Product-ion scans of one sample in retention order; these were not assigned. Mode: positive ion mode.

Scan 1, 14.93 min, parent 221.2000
#m/z	Intensity
94.0758	3
97.1090	2
107.1011	3
109.1429	8
111.1014	8
113.1083	6
121.1283	4
123.1368	5
125.0591	7
126.1670	2
131.0348	3
134.9806	4
136.1803	3
147.1769	6
149.1585	8
157.0913	3
159.1520	5
161.1547	15
162.1086	11
165.1945	7
173.0183	6
179.0587	19
185.2298	2
189.1258	11
203.1080	100
204.1535	31

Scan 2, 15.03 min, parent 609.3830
#m/z	Intensity
128.0730	4
133.0862	100
139.0762	5
177.1128	26
202.9407	5
239.1476	7
283.1754	62
338.1545	6
362.3019	6
363.1732	22
441.2630	7
471.7875	6

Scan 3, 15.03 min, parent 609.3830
#m/z	Intensity
133.1108	3
177.1756	5
283.1291	100
284.1799	11
395.3128	3
409.3056	15
410.2035	2
419.3242	6
423.3095	8
424.4767	2
451.2885	3
465.4428	3
475.2464	12
479.2878	3
493.2716	2
510.4818	2
521.2997	2
523.9432	4
533.2177	3
549.3069	12
551.3799	5
553.3758	3
565.2682	3
590.5331	4
591.3705	14
592.5791	6

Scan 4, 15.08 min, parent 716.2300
#m/z	Intensity
133.0868	3
149.0450	5
221.0849	4
223.0639	10
225.0443	3
237.0799	50
266.9988	7
281.0515	20
285.0100	9
297.0837	3
299.0624	13
311.0982	2
341.0182	37
355.0705	100
359.0295	22
371.1015	13
429.0900	30

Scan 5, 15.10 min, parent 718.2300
#m/z	Intensity
91.0360	6
181.1995	5
184.0732	9
223.0650	13
225.0610	8
237.0802	60
238.0802	16
239.0776	23
281.0514	15
283.0460	12
285.0121	10
299.0593	14
324.9680	7
341.0179	40
342.0188	13
343.0159	33
355.0708	72
356.0711	46
357.0686	100
359.0302	27
360.0326	10
361.0255	16
371.1024	10
373.1043	11
373.7956	7
382.0797	6
408.8398	5
429.0907	20
430.0886	13
431.0875	40
466.0840	7
490.9472	7
529.8953	7

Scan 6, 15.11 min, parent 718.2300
#m/z	Intensity
223.1377	2
281.0878	3
283.0944	2
297.0386	3
299.0904	3
355.1496	5
356.1408	2
357.0768	6
371.0647	8
372.1855	4
373.1031	11
429.0941	14
430.0938	11
431.0745	30
445.1491	13
446.1234	7
447.0998	24
521.0518	5
633.1297	4
653.0190	10
658.3433	3
667.6481	7
669.0478	100
683.1691	39
699.8405	3
700.6627	4
701.6328	2

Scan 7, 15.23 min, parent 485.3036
#m/z	Intensity
91.9590	31
105.9612	31
123.0418	75
133.0864	40
136.8768	29
137.1103	32
141.9303	30
164.9209	79
181.0846	83
183.0641	46
195.1005	39
223.0956	53
228.2322	31
237.1139	35
256.2640	100
267.1193	47
309.1653	38
325.1648	41
329.1722	36
346.0129	27
353.1975	82
371.7654	33
387.2393	57
425.1022	27
425.1787	58
449.1130	32

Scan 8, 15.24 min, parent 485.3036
#m/z	Intensity
195.0522	12
211.2024	8
239.1707	11
251.2065	8
253.1964	12
281.2077	9
295.1811	9
297.1964	10
309.1158	12
313.3065	11
327.3013	9
337.2592	8
339.2208	10
353.2372	20
355.2548	25
359.2355	21
381.3235	8
384.1356	14
387.1893	12
396.3511	8
397.2732	28
400.1486	13
403.2883	9
411.2490	13
424.3859	11
425.1493	69
426.1370	16
427.1432	37
441.1124	16
442.8553	10
449.0758	13
455.2245	14
466.4283	14
467.3414	100
468.3718	28
476.6727	28

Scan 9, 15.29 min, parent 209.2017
#m/z	Intensity
121.1635	3
123.1105	6
124.1425	10
133.1518	2
135.1491	5
139.1132	35
149.1050	51
151.0902	9
152.1441	20
153.1687	12
163.1287	7
165.0806	3
167.0983	42
177.1382	3
181.2141	4
191.1166	100

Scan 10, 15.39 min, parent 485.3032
#m/z	Intensity
123.0422	80
154.1236	35
164.9200	84
177.1464	30
181.0844	89
195.0999	58
203.1559	82
207.1338	30
209.0787	47
239.1118	57
255.1194	40
283.2683	39
293.8587	30
306.0468	34
317.1514	55
325.1656	43
339.1805	42
344.1893	40
353.1959	100
387.2353	45
397.2078	36
425.1865	42

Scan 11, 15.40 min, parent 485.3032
#m/z	Intensity
123.0912	8
181.0552	7
195.1390	7
211.1313	6
239.1475	7
253.2723	17
265.1988	7
269.1148	7
281.1206	8
293.2194	7
309.2264	8
311.3217	7
317.1702	12
331.1083	7
339.2159	11
353.1411	13
355.0743	20
359.2318	19
393.1830	11
397.2655	22
400.0917	15
401.0955	17
403.1263	9
411.2297	14
425.1152	75
426.0676	13
427.1660	37
439.2657	11
441.1164	7
442.2721	6
455.4937	7
466.6747	24
467.3291	100
468.2616	23
476.2321	13
476.9932	7

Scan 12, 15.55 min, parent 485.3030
#m/z	Intensity
239.1108	10
253.1409	12
267.2202	12
283.3261	12
291.2598	12
293.2948	12
295.2474	14
311.1408	13
313.2426	11
317.1696	11
325.1130	14
329.2859	11
331.2696	13
339.2691	11
341.1772	16
353.3436	17
355.2428	15
359.3320	26
373.4103	14
395.3831	11
397.1115	51
399.3158	11
403.1613	19
411.2947	27
425.1251	98
427.0110	51
428.1775	14
429.3264	12
441.1967	19
449.2617	12
453.2784	15
466.6993	25
467.3515	100
468.2720	33
476.1778	17
477.0564	31

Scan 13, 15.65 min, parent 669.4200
#m/z	Intensity
307.1735	2
329.2843	4
350.0079	2
353.1505	3
357.2776	2
383.1413	3
409.1894	3
411.1608	2
423.1181	4
469.3694	4
483.3049	3
497.2392	2
515.4443	3
517.5746	3
518.9596	4
523.0721	3
539.2413	8
567.3329	3
569.3289	3
581.3575	3
584.1479	3
595.4199	4
606.2883	2
606.9588	5
609.2407	12
611.3832	46
613.0714	5
623.4918	3
625.2465	4
631.5668	3
635.5980	2
637.5547	3
651.4144	22
652.3795	7
660.6755	3
669.4115	100

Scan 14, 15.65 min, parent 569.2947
#m/z	Intensity
401.1076	23
457.1704	100
513.2332	11

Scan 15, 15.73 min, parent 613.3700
#m/z	Intensity
444.1815	4
445.1843	5
499.2415	5
500.2444	46
501.2477	100
556.3076	11
557.3098	53
613.3738	8

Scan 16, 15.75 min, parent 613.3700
#m/z	Intensity
327.3465	3
500.2799	3
501.2551	7
556.4653	30
557.3596	100
596.5001	3

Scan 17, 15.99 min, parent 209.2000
#m/z	Intensity
99.0772	2
121.1560	3
125.1330	2
135.1504	5
139.1310	23
149.0732	55
151.1131	12
152.1730	17
163.2122	8
166.1934	7
167.0872	39
177.1473	3
180.1891	2
181.2043	3
182.1924	39
191.1078	90
192.1428	14
209.1982	100

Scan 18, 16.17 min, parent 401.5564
#m/z	Intensity
101.0380	100
102.0577	2
283.1458	3
383.2213	4
384.2902	2

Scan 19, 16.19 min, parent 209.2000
#m/z	Intensity
100.1337	10
109.0536	3
121.0377	6
123.1622	4
124.1295	11
135.1296	7
139.0857	26
149.0249	51
151.1614	8
152.1469	24
153.0830	9
163.1411	7
165.1361	2
166.0959	9
167.0901	55
168.0733	3
173.1495	2
181.0878	8
182.2174	47
189.9776	2
191.1156	100
192.2184	16

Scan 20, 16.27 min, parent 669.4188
#m/z	Intensity
97.9726	8
98.9457	6
111.1432	7
119.1375	7
183.0925	8
211.9995	7
302.0832	6
325.9650	7
330.2406	5
499.2412	100
500.2426	17
555.3041	77
556.3028	13
568.3784	7
611.3699	18

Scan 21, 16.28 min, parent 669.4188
#m/z	Intensity
283.3099	3
348.9935	3
351.0876	3
401.2164	2
425.1817	2
519.0508	2
584.1691	6
585.2474	3
609.2791	3
611.3187	100
612.4720	3
625.4693	3
635.0190	3
637.3588	2
651.4404	11
660.7387	3

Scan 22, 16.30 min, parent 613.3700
#m/z	Intensity
444.1823	7
445.1846	11
499.2414	5
500.2442	45
501.2475	100
556.3066	6
557.3096	26
613.3755	2

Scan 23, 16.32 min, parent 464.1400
#m/z	Intensity
103.9903	7
149.0456	21
151.0431	9
157.0397	7
167.2109	8
170.9877	7
341.0225	14
342.0203	15
343.0161	100
346.1492	7
359.0320	14
360.0304	12
361.0271	62
387.1032	8
397.1802	7
404.3234	29
431.0892	30

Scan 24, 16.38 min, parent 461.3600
#m/z	Intensity
85.0895	43
99.1045	52
141.1154	81
149.0899	7
155.1384	60
289.0888	100
303.0833	85
307.1398	33
321.1471	24
403.1328	2
443.3398	2
453.0163	3

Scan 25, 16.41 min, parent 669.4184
#m/z	Intensity
235.2236	4
243.2220	6
281.1065	2
284.3383	4
325.2157	4
351.2727	7
354.2882	3
381.2444	6
402.3807	2
409.8834	5
411.3438	5
421.3123	4
423.4381	8
429.3357	3
431.4857	6
439.4540	11
479.2003	4
483.2537	6
491.2143	5
523.4519	7
539.2139	4
544.5225	3
545.1976	4
555.3890	3
565.6203	4
571.4398	4
573.3275	2
576.5297	8
584.5756	10
586.9543	5
595.5297	6
608.0895	9
609.6091	4
611.4508	100
633.2811	4
651.6022	23

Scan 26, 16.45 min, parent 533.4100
#m/z	Intensity
97.0421	3
111.1003	11
112.0756	3
125.0357	5
167.1837	5
168.1187	2
169.1468	2
273.2368	10
274.1568	17
275.1647	35
291.1655	9
292.2150	12
293.1535	28
345.1987	14
346.1883	42
347.1939	100
515.3452	98

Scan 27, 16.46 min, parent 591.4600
#m/z	Intensity
209.1386	5
271.1249	4
297.2333	5
316.2764	5
324.3408	4
345.2194	3
349.2539	4
369.2705	4
385.3280	4
387.2310	4
401.3804	6
424.3633	3
433.1603	7
442.2876	3
449.2879	3
451.3764	3
471.4318	4
480.0892	5
487.0960	8
489.3472	3
503.3194	4
507.2769	8
515.4205	4
528.5161	9
531.1870	17
532.5414	43
533.4695	100
541.2972	3
547.2406	7
548.0809	3
549.5088	3
556.6779	7
572.3606	6
573.6313	56
574.4516	34
583.6111	7

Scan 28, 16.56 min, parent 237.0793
#m/z	Intensity
104.0578	54
105.0477	5
110.1060	2
111.1328	4
138.1217	10
149.1911	4
153.1748	5
167.1201	3
171.2086	2
177.1481	16
179.2133	25
180.1532	7
191.2373	10
193.2205	6
195.1887	6
201.2432	5
209.1960	8
218.1682	7
219.1263	100
220.1544	23

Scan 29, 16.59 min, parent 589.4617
#m/z	Intensity
138.1164	2
139.1249	2
197.2211	2
253.2778	2
255.2485	2
270.0981	2
309.0708	3
345.3038	2
353.4283	3
365.3972	3
368.8964	5
383.3671	2
389.6845	2
397.2700	2
399.3096	3
413.0802	3
430.2219	3
445.3947	3
459.3187	7
469.3012	9
490.4363	3
495.4708	3
501.2091	3
505.0854	4
513.3198	4
526.6642	6
527.3386	2
529.5640	6
530.5774	4
531.4990	100
532.3759	2
544.7889	2
545.7548	3
553.3704	4
571.4119	15
572.3859	7

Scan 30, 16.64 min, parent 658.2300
#m/z	Intensity
163.0610	7
237.0799	100
238.0804	31
239.0763	45
311.0989	5
313.0951	4

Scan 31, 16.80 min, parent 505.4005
#m/z	Intensity
137.0594	3
179.1899	4
231.0618	3
267.2500	7
269.2142	4
271.1570	3
277.8078	4
283.1758	6
300.2715	5
331.2471	3
343.1642	3
345.2458	4
361.2719	4
371.1268	5
373.1543	3
375.2360	4
385.1217	9
387.1415	5
403.2745	4
415.3334	4
417.2687	5
418.2074	4
420.9661	8
443.3145	7
445.1421	26
446.0461	9
447.2444	17
454.6519	3
461.3954	8
469.6760	5
470.3282	3
473.3236	7
474.3361	6
487.3626	40
488.3539	42
496.9960	100

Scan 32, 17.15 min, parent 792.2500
#m/z	Intensity
184.1119	4
280.9631	7
283.1452	10
355.1897	6
371.1309	10
429.0699	10
430.1741	7
431.1565	12
445.1709	5
446.1017	4
447.1390	8
503.0582	11
504.0972	7
505.0898	40
519.0501	6
521.1465	6
547.7636	5
612.7109	5
626.3843	4
651.7403	6
668.8624	4
686.8149	4
691.0065	5
707.3091	14
726.8094	7
729.4760	4
733.5132	7
734.4446	6
743.0711	100
756.3166	9
757.2428	30
760.5417	4
773.8796	7
774.6222	15
775.7012	6
783.7134	7

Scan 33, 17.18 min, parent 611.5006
#m/z	Intensity
139.9429	3
210.1410	3
262.8842	3
329.6679	3
359.2795	3
412.2682	3
443.1758	12
499.2404	100
507.0144	3
544.3926	3
555.3032	30

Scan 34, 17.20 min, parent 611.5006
#m/z	Intensity
295.1860	2
351.2882	2
355.1884	2
356.1949	3
379.3120	2
423.3608	3
481.2898	2
499.3127	8
523.2560	3
526.0785	2
537.4017	3
551.2245	13
553.5668	4
555.3351	100
556.0570	3
593.3463	11
594.4781	5

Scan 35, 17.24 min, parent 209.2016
#m/z	Intensity
99.1170	3
100.1020	10
113.0867	5
123.1321	3
124.1480	5
139.1227	27
149.0755	58
152.1304	23
153.1626	12
163.2035	5
167.1726	41
167.9326	5
173.1727	2
177.1394	4
181.1335	5
191.1831	100

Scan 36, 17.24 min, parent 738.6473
#m/z	Intensity
131.0709	2
133.0863	100
177.1125	31
221.1393	4
239.1499	3
283.1760	3
327.2024	5
371.2287	19

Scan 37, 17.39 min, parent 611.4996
#m/z	Intensity
159.9614	2
166.1911	2
312.3002	3
356.0722	4
416.8305	2
443.1779	14
499.2406	100
555.3031	25

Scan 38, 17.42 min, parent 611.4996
#m/z	Intensity
355.1976	3
356.0783	3
423.2793	3
439.2892	3
469.3452	2
481.1750	3
499.2800	10
523.3424	4
551.2665	5
553.3094	7
555.3716	100
593.4885	6
594.4810	4

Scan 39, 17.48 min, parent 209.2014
#m/z	Intensity
100.0720	10
123.0503	3
126.9760	2
137.1194	2
139.0814	31
149.0506	69
151.1672	11
153.1653	8
163.1666	6
167.1026	48
168.1795	2
173.1402	4
177.1453	2
181.1574	6
190.0328	4
191.1387	100
192.2208	17

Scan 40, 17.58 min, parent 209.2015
#m/z	Intensity
100.1143	10
113.1289	2
124.1075	7
125.1110	2
135.1435	3
139.1774	26
149.0605	64
151.1538	14
153.1632	10
163.1182	10
165.1665	4
166.9920	46
183.0009	2
191.0779	100
192.1798	11

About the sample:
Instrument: LTQ Velos ETD
Study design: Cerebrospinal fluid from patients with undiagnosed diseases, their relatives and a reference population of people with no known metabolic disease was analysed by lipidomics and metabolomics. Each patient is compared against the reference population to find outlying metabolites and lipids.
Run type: pooled QC
Method: LC-MS/MS lipidomics, positive mode
Title: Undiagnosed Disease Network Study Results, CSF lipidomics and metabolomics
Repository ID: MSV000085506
